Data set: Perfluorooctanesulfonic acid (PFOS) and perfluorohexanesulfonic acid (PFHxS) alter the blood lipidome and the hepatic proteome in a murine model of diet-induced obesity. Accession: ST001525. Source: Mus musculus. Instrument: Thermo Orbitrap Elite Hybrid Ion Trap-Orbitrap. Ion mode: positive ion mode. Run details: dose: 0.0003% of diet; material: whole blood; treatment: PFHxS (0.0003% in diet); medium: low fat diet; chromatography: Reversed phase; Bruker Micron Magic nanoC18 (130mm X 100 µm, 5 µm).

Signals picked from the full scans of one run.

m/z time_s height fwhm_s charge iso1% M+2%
697.904 112 1.5e5 28 - - -
774.484 112 1.5e5 22 - - -
998.289 115 9.0e7 46 1 97 87
929.225 115 3.2e7 36 1 87 76
889.233 115 6.9e6 36 1 80 64
1146.325 115 6.4e6 46 1 112 101
832.240 115 5.6e6 39 1 72 48
1075.305 115 2.5e6 60 1 51 -
853.249 115 1.4e6 54 1 43 -
1012.303 115 1.3e6 43 1 81 66
906.260 115 1.1e6 43 1 65 45
760.201 115 9.4e5 57 1 49 43
804.551 115 7.7e5 101 - - -
939.285 115 5.8e5 36 1 61 42
672.410 115 5.5e5 61 2 72 -
938.284 115 5.4e5 50 - - -
650.397 115 5.0e5 68 - - -
852.230 115 5.0e5 22 - - -
1131.294 115 4.5e5 49 - - -
922.291 115 3.7e5 50 1 91 -
758.222 115 3.4e5 57 1 67 -
696.437 115 3.2e5 83 - - -
811.602 115 3.2e5 72 - - -
568.192 115 2.9e5 61 - - -
738.449 115 2.8e5 47 2 110 -
868.511 115 2.7e5 42 - - -
1028.315 115 2.5e5 35 - - -
756.551 115 2.2e5 76 - - -
716.229 115 2.2e5 42 - - -
951.206 115 2.1e5 14 - - -
840.193 115 1.7e5 31 - - -
924.271 120 6.7e7 29 1 87 79
966.289 120 6.6e5 29 1 95 65
1040.308 120 5.8e5 46 1 83 73
575.126 120 4.2e5 51 - - -
807.519 120 4.1e5 22 2 100 -
873.201 120 3.5e5 54 1 76 73
911.216 120 2.3e5 60 1 91 -
768.448 120 2.2e5 18 - - -
703.575 120 1.6e5 47 - - -
719.466 122 9.7e5 22 2 67 -
741.480 122 8.1e5 26 2 78 -
699.931 122 7.2e5 26 2 82 -
765.970 122 6.3e5 26 2 76 -
787.983 122 5.1e5 22 2 69 -
809.996 122 4.1e5 18 2 68 -
724.422 122 3.0e5 18 2 82 -
680.396 122 3.0e5 22 2 63 -
633.891 122 2.9e5 26 2 83 -
830.033 122 2.6e5 14 - - -
832.010 122 2.6e5 22 2 84 -
850.554 122 2.1e5 18 - - -
554.176 126 1.3e6 58 1 36 26
721.944 126 8.0e5 26 2 78 -
743.957 126 7.9e5 26 2 87 -
697.453 126 7.4e5 26 2 99 -
763.492 126 7.0e5 26 2 86 -
675.440 126 6.4e5 22 2 74 -
677.918 126 6.3e5 26 2 74 -
653.427 126 6.1e5 22 2 65 -
785.506 126 5.3e5 22 2 79 -
655.905 126 5.3e5 26 2 63 -
694.423 126 4.9e5 68 2 58 -
781.462 126 3.0e5 86 - - -
732.966 126 2.9e5 18 2 79 -
716.937 126 2.8e5 57 - - -
746.936 126 2.4e5 14 - - -
636.370 126 2.1e5 14 - - -
851.543 126 2.0e5 15 - - -
510.108 130 1.0e6 15 2 100 -
649.384 130 6.1e5 75 - - -
584.627 130 5.3e5 15 2 92 -
473.099 130 5.0e5 19 - - -
666.927 130 4.4e5 22 2 56 -
620.437 130 3.4e5 15 - - -
631.414 130 3.4e5 22 2 57 -
688.940 130 3.3e5 30 2 90 -
754.979 130 3.0e5 18 2 66 -
644.914 130 2.9e5 26 2 65 -
710.953 130 2.8e5 22 - - -
611.878 130 2.5e5 22 - - -
702.409 130 2.5e5 30 - - -
658.382 130 2.4e5 22 2 81 -
622.901 130 2.0e5 22 2 74 -
576.126 130 2.0e5 26 - - -
687.443 130 1.7e5 40 - - -
708.423 130 1.5e5 22 - - -
1019.216 134 7.6e5 15 1 95 83
474.098 134 3.0e5 19 2 67 -
606.872 134 2.6e5 80 - - -
633.369 134 2.3e5 19 - - -
545.079 134 2.3e5 44 - - -
562.344 134 2.1e5 11 - - -
476.307 134 1.9e5 23 - - -
576.345 134 1.9e5 11 - - -
622.849 134 1.6e5 11 - - -
575.105 137 1.3e6 15 1 35 27
945.198 137 9.9e5 15 1 78 69
669.309 137 5.5e5 11 1 33 -
625.283 137 5.5e5 11 - - -
